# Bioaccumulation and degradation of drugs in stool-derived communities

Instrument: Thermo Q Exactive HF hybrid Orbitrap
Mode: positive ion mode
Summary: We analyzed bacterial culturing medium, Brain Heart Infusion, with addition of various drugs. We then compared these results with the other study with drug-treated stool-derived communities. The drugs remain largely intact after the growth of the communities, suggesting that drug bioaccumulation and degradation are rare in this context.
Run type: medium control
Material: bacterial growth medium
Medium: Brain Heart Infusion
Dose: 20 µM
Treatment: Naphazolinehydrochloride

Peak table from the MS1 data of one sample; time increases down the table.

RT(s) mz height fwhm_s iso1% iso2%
166 336.2281 3.4e6 2 21 -
166 142.0975 3.1e6 2 - -
166 687.3330 1.6e6 2 73 -
166 422.2493 1.5e6 3 - -
166 557.3657 1.5e6 2 27 -
166 287.1171 1.2e6 2 - -
166 446.2246 1.1e6 4 - -
166 258.1555 7.2e5 3 - -
166 253.1294 6.4e5 5 - -
166 193.1316 5.6e5 4 - -
166 647.3246 5.5e5 2 - -
166 315.1551 4.2e5 2 - -
166 761.3827 3.5e5 2 - -
166 374.6886 4.8e6 2 66 -
166 465.1653 4.4e6 2 20 -
166 149.0267 4.2e6 2 - -
166 253.0933 3.1e6 2 - -
166 368.2298 2.6e6 2 - -
166 233.1496 2.0e6 2 - -
166 383.2039 1.8e6 3 - -
166 357.1882 1.5e6 2 - -
166 304.1615 1.5e6 2 - -
166 653.3621 1.5e6 2 - -
166 722.3177 1.3e6 4 35 -
166 188.0352 1.2e6 2 - -
166 254.6479 9.3e5 2 - -
166 180.0866 9.3e5 5 - -
166 170.1652 8.3e5 2 - -
166 167.0528 8.2e5 2 - -
166 499.2585 8.0e5 3 67 -
166 409.1821 4.8e5 2 - -
166 129.1387 4.3e5 2 - -
166 484.2659 3.9e5 4 - -
166 429.7310 3.8e5 3 - -
167 340.1979 3.6e6 3 24 -
167 364.1615 2.0e6 2 - -
167 231.0977 1.9e6 2 - -
167 274.0921 1.8e6 7 - -
167 106.0498 1.6e6 2 - -
167 487.2163 1.3e6 2 - -
167 432.2082 1.0e6 2 - -
167 74.0241 8.4e5 3 - -
167 408.1976 8.2e5 5 - -
167 303.1454 7.5e5 2 - -
167 334.1435 7.1e5 3 - -
167 454.1926 6.8e5 2 - -
167 194.1394 6.2e5 2 - -
167 368.1464 5.6e5 2 - -
167 404.7556 4.5e5 2 - -
167 442.3026 3.3e5 2 - -
167 230.1862 4.3e6 2 14 -
167 328.6938 1.4e6 3 37 -
167 502.2508 1.2e6 3 - -
167 361.1980 1.1e6 3 - -
167 423.2598 8.6e5 4 - -
167 693.2489 7.6e5 2 - -
167 333.1655 7.1e5 3 - -
167 241.1295 5.5e5 4 - -
167 502.3233 4.5e5 5 - -
167 136.0618 4.1e5 30 - -
167 656.3802 3.1e6 3 32 -
167 184.0733 3.1e6 3 - -
167 263.1064 2.5e6 2 - -
167 519.2293 2.4e6 2 31 -
167 389.2032 2.3e6 3 - -
167 125.0000 2.3e6 2 - -
167 198.1236 1.5e6 2 - -
167 64.7776 1.3e6 2 - -
167 265.0850 1.2e6 3 - -
167 64.7787 8.6e5 2 - -
167 296.0658 7.6e5 2 - -
167 467.2614 7.1e5 3 - -
167 98.9847 6.4e5 2 - -
167 101.0713 3.4e5 2 - -
168 545.3076 3.0e6 2 - -
168 477.2194 2.5e6 2 21 -
168 252.1710 1.7e6 3 - -
168 650.3674 1.5e6 2 - -
168 259.2750 1.2e6 2 - -
168 256.9531 1.1e6 2 - -
168 612.3005 9.8e5 2 - -
168 573.2879 9.6e5 2 - -
168 433.1927 9.2e5 3 - -
168 423.2351 9.1e5 5 - -
168 523.2259 8.5e5 2 - -
168 292.1499 8.4e5 3 - -
168 438.2540 8.4e5 5 - -
168 404.2142 7.5e5 3 - -
168 303.1551 7.1e5 2 - -
168 780.4978 6.7e5 3 - -
168 451.2652 5.6e5 7 - -
168 424.2196 5.5e5 3 - -
168 61.0402 5.0e5 13 - -
168 516.3143 4.9e5 4 - -
168 837.4305 4.5e5 2 - -
168 687.3914 4.1e5 3 - -
168 109.0690 3.3e6 2 - -
168 333.1920 3.0e6 3 19 -
168 329.1823 1.8e6 3 - -
168 342.0698 9.9e5 1 - -
168 608.2959 9.8e5 2 - -
168 239.1391 9.4e5 3 - -
168 442.2774 7.7e5 4 - -
168 598.3926 7.5e5 3 - -
168 213.0158 5.9e5 1 - -
168 72.0511 5.0e5 4 - -
168 132.1052 4.7e5 4 - -
168 327.0080 4.1e5 25 - -
168 107.0472 3.6e5 1 - -
168 325.0431 1.8e6 2 - -
168 588.2992 1.7e6 3 - -
168 83.0608 1.3e6 2 - -
168 274.1396 1.3e6 6 - -
168 227.1027 1.2e6 3 - -
168 606.2612 1.1e6 2 - -
168 245.1261 9.5e5 2 - -
168 61.0317 8.9e5 2 - -
168 488.3075 8.0e5 4 - -
168 440.2253 7.9e5 2 - -
168 61.0326 7.4e5 2 - -
168 297.1080 6.6e5 2 - -
168 430.2772 6.1e5 5 - -
168 337.1608 5.2e5 2 - -
168 261.1935 5.1e5 2 - -
169 362.1559 2.8e6 2 - -
169 319.1402 2.4e6 2 - -
169 302.1348 1.8e6 3 - -
169 199.0826 1.6e6 2 - -
169 453.2458 1.6e6 3 - -
169 398.2040 1.4e6 2 - -
169 436.2402 1.3e6 2 - -
169 390.1979 1.2e6 2 - -
169 299.1003 9.6e5 2 - -
169 531.2776 8.5e5 3 - -
169 504.2293 7.9e5 2 - -
169 486.2331 7.2e5 2 - -
169 226.1549 6.8e5 5 - -
169 65.0496 6.3e5 3 - -
169 72.0499 6.2e5 5 - -
169 239.1504 6.2e5 3 - -
169 660.3203 6.2e5 2 - -
169 63.2034 5.7e5 2 - -
169 415.2268 5.6e5 2 - -
169 367.1716 5.2e5 3 - -
169 98.0240 5.2e5 2 - -
169 580.3293 4.0e5 2 - -
169 631.3230 4.5e6 2 32 -
169 270.1643 3.0e6 3 - -
169 385.1291 3.0e6 2 - -
169 151.0793 2.4e6 2 - -
169 275.1251 2.0e6 2 - -
169 620.2772 1.8e6 2 40 -
169 393.2244 1.2e6 2 - -
169 248.1242 1.1e6 4 - -
169 134.0579 9.4e5 2 - -
169 387.1988 9.2e5 2 - -
169 155.0428 9.1e5 2 - -
169 370.2085 8.6e5 8 - -
169 131.0340 8.4e5 2 - -
169 65.0486 7.7e5 3 - -
169 150.0761 7.3e5 2 - -
169 412.2190 7.1e5 3 - -
169 460.3130 6.1e5 9 - -
169 85.0288 5.4e5 2 - -
169 243.1701 5.3e5 2 - -
169 148.5666 5.2e5 2 - -
169 540.2755 3.5e5 2 - -
170 359.2402 4.2e6 4 19 -
170 188.1757 4.0e6 2 - -
170 389.2506 3.6e6 2 - -
170 201.0869 2.7e6 2 - -
170 282.1183 2.5e6 4 - -
170 283.6503 2.1e6 2 24 -
170 678.3206 2.1e6 2 36 -
170 343.1725 1.6e6 2 - -
170 428.2868 1.6e6 4 25 -
170 149.0576 1.4e6 2 - -
170 289.1508 1.2e6 4 - -
170 189.0870 1.1e6 2 - -
170 359.1922 1.1e6 3 - -
170 70.0292 6.0e5 2 - -
170 377.2217 5.6e5 2 - -
170 186.1236 5.5e5 2 - -
170 551.2924 5.4e5 3 - -
170 264.1079 5.2e5 4 - -
170 388.2192 5.0e5 3 - -
170 212.1029 4.3e5 2 - -
170 616.2941 4.2e5 2 - -
170 346.1719 4.1e5 2 - -
170 159.0764 4.7e6 4 - -
170 203.1391 3.8e6 2 - -
170 301.1506 3.5e6 2 - -
170 566.2933 2.5e6 2 35 -
170 238.1549 2.5e6 2 - -
170 373.2557 1.3e6 3 - -
170 379.2088 1.3e6 3 - -
170 402.2711 1.3e6 4 - -
170 162.0761 1.3e6 4 - -
170 371.2403 1.2e6 2 - -
170 218.1863 1.1e6 2 - -
170 419.1772 1.0e6 2 - -
170 354.2135 1.0e6 2 - -
170 432.2080 7.0e5 2 - -
170 332.2183 3.6e5 3 - -
170 287.1715 3.4e5 2 - -
170 204.0979 2.5e6 2 - -
170 458.2242 2.0e6 3 - -
170 447.2272 1.8e6 2 33 -
170 364.1534 1.8e6 2 - -
170 212.1394 1.8e6 2 - -
170 131.1292 1.7e6 2 - -
170 198.0526 1.5e6 2 - -
170 408.2341 1.2e6 3 - -
170 254.1497 7.9e5 2 - -
170 228.1706 7.6e5 3 - -
170 365.2183 7.0e5 6 - -
170 391.1822 6.6e5 9 - -
170 232.1194 5.5e5 4 - -
170 610.3327 5.2e5 2 - -
170 474.2914 4.8e5 5 - -
170 99.3036 4.7e5 3 - -
170 619.3610 4.1e5 2 - -
170 99.3054 3.9e5 2 - -
170 272.1239 3.4e5 2 - -
171 326.1823 4.1e6 3 15 -
171 454.3025 3.2e6 3 22 -
171 723.3640 2.4e6 3 113 -
171 713.4194 2.2e6 3 38 -
171 415.1936 1.5e6 2 - -
171 211.1078 1.4e6 2 - -
171 511.2506 1.3e6 3 - -
171 649.8627 6.2e5 4 - -
171 458.2969 5.4e5 5 - -
171 189.1233 4.6e5 4 - -
171 98.9845 3.6e5 2 - -
171 173.0210 3.5e5 2 - -
171 552.2301 4.6e6 2 29 -
171 290.1347 4.3e6 2 16 -
171 644.3072 3.8e6 2 32 10
171 170.0924 3.5e6 2 - -
171 341.2183 3.1e6 2 16 -
171 274.2124 2.5e6 2 16 -
171 315.1661 2.1e6 2 - -
171 227.6548 1.9e6 3 - -
171 403.2300 1.7e6 9 23 -
171 213.1710 1.5e6 2 - -
171 319.1500 1.3e6 2 - -
171 343.2341 1.3e6 4 - -
171 679.6845 9.6e5 2 138 -
171 533.2674 8.3e5 2 52 -
171 157.1335 8.2e5 2 - -
171 164.1288 7.2e5 2 - -
171 385.2199 7.2e5 2 - -
171 131.3327 6.7e5 2 - -
171 372.1879 6.3e5 6 - -
171 427.2300 5.8e5 4 - -
171 251.6529 5.7e5 2 - -
171 460.2336 5.5e5 2 - -
171 434.2241 5.2e5 4 - -
171 374.2034 5.0e5 2 - -
171 272.1969 4.8e5 4 - -
171 204.1477 3.7e5 2 - -
172 334.1608 4.8e6 2 13 -
172 252.1078 3.7e6 5 12 -
172 443.2181 2.5e6 2 32 -
172 463.2036 2.5e6 2 24 31
172 387.1873 2.2e6 2 - -
172 234.0973 2.0e6 5 - -
172 348.0705 1.9e6 2 - -
172 502.2985 1.4e6 2 - -
172 519.2924 1.4e6 2 - -
172 450.2567 1.3e6 2 - -
172 351.2026 1.2e6 2 - -
172 428.2140 1.1e6 3 - -
172 288.2280 1.1e6 2 - -
172 287.1171 9.4e5 2 - -
172 757.3744 5.3e5 4 - -
172 452.2507 4.9e5 4 - -
172 131.3357 4.6e5 2 - -
172 514.2985 4.0e5 2 - -
172 423.2230 3.8e5 4 - -
172 90.0553 4.5e6 15 - -
172 428.2618 3.1e6 2 19 -
172 416.2140 3.0e6 2 21 -
172 600.2987 3.0e6 2 33 -
172 442.7477 2.3e6 2 56 -
172 559.2720 1.5e6 2 - -
172 278.1347 1.3e6 4 - -
172 365.1053 1.2e6 2 - -
172 381.2132 1.1e6 3 - -
172 358.1718 1.0e6 4 - -
172 409.2201 9.9e5 3 28 -
172 507.2686 9.7e5 2 56 -
172 403.1824 8.5e5 3 - -
172 352.7264 8.5e5 2 - -
172 214.6344 8.1e5 3 - -
172 485.2349 7.8e5 3 - -
172 409.2443 7.6e5 3 - -
172 318.1297 7.5e5 4 - -
172 174.1601 7.5e5 3 - -
172 369.7289 7.5e5 2 - -
172 596.3762 6.3e5 3 - -
172 432.2816 5.3e5 4 - -
172 325.1131 5.3e5 2 - -
172 529.3338 5.3e5 2 - -
172 355.7137 5.1e5 2 - -
172 268.1655 5.0e5 6 - -
172 103.1232 4.9e5 2 - -
172 373.1833 4.5e5 2 - -
172 414.2712 3.8e6 2 21 -
172 405.1981 3.8e6 3 16 -
172 375.2353 3.0e6 3 18 -
172 661.3310 3.0e6 3 118 -
172 373.2446 2.7e6 3 - -
172 418.2660 1.9e6 3 21 -
172 398.2035 1.6e6 2 - -
172 724.3148 1.4e6 2 40 -
172 267.1011 1.1e6 2 - -
172 300.1665 9.7e5 2 - -
172 444.2813 9.6e5 4 - -
172 318.2027 5.9e5 3 - -
172 488.2831 5.8e5 3 - -
172 278.6763 5.7e5 2 - -
172 486.2915 3.8e5 3 - -
172 515.3185 3.7e5 2 - -
173 179.1284 3.4e6 2 - -
173 185.1284 3.3e6 3 16 -
173 443.7428 2.9e6 3 58 -
173 294.1672 2.0e6 2 - -
173 187.1259 1.8e6 3 - -
173 400.2554 1.6e6 2 - -
173 198.0873 1.3e6 3 - -
173 435.2084 1.3e6 2 - -
173 111.5592 1.1e6 2 - -
173 147.5873 1.0e6 3 - -
173 111.5615 8.2e5 2 - -
173 376.2266 7.5e5 2 - -
173 626.3870 6.0e5 2 - -
173 250.1656 5.9e5 3 - -
173 325.0433 5.9e5 2 - -
173 421.1927 5.6e5 2 - -
173 422.7350 5.5e5 2 - -
173 474.2677 5.3e5 6 - -
173 313.6972 5.0e5 2 - -
173 499.2985 4.2e5 4 - -
173 369.2497 4.0e6 2 19 -
173 357.2496 3.9e6 3 18 -
173 549.3034 3.8e6 2 22 -
173 422.2504 2.0e6 3 25 -
173 617.6511 1.6e6 3 102 -
173 388.2555 1.5e6 6 - -
173 416.2616 1.5e6 4 - -
173 383.2040 1.2e6 4 - -
173 589.2822 1.1e6 4 - -
173 425.7244 1.1e6 2 - -
173 225.1235 7.3e5 2 - -
173 257.1608 6.3e5 4 - -
173 612.3720 6.1e5 2 - -
173 61.5447 6.0e5 2 - -
173 349.1905 5.8e5 2 - -
173 460.2758 5.6e5 4 - -
173 68.5460 5.5e5 2 - -
173 224.6230 5.3e5 2 - -
173 318.6770 5.3e5 2 - -
173 224.1395 5.3e5 3 - -
173 61.5456 4.6e5 2 - -
173 402.1982 4.4e5 6 - -
173 229.1546 4.1e5 5 - -
173 68.5472 3.9e5 2 - -
173 280.1648 3.7e5 3 - -
174 679.3526 4.0e6 2 37 -
174 331.2088 3.8e6 2 - -
174 360.6874 2.5e6 3 49 -
174 402.2461 2.4e6 3 19 -
174 180.0866 2.2e6 2 - -
174 348.1402 2.1e6 2 - -
174 345.1768 1.9e6 2 - -
174 275.1552 1.8e6 2 31 -
174 374.2395 1.7e6 8 - -
174 312.1668 1.5e6 2 - -
174 472.2898 1.4e6 2 - -
174 546.2400 1.3e6 4 24 -
174 462.2198 1.2e6 2 - -
174 413.7626 1.2e6 2 - -
174 455.2249 9.7e5 4 - -
174 412.2189 9.2e5 2 - -
174 802.4464 8.6e5 2 - -
174 476.1612 8.5e5 2 - -
174 521.2769 8.2e5 2 - -
174 504.2485 8.2e5 2 - -
174 489.2305 7.6e5 4 - -
174 386.2037 7.2e5 3 - -
174 370.1723 6.9e5 2 - -
174 489.2769 6.9e5 2 - -
174 764.3647 6.3e5 1 - -
174 295.0959 4.3e5 3 - -
174 621.8187 4.3e5 2 - -
174 363.2009 3.9e5 2 - -
174 408.2239 3.5e5 2 - -
174 334.1982 3.3e5 2 - -
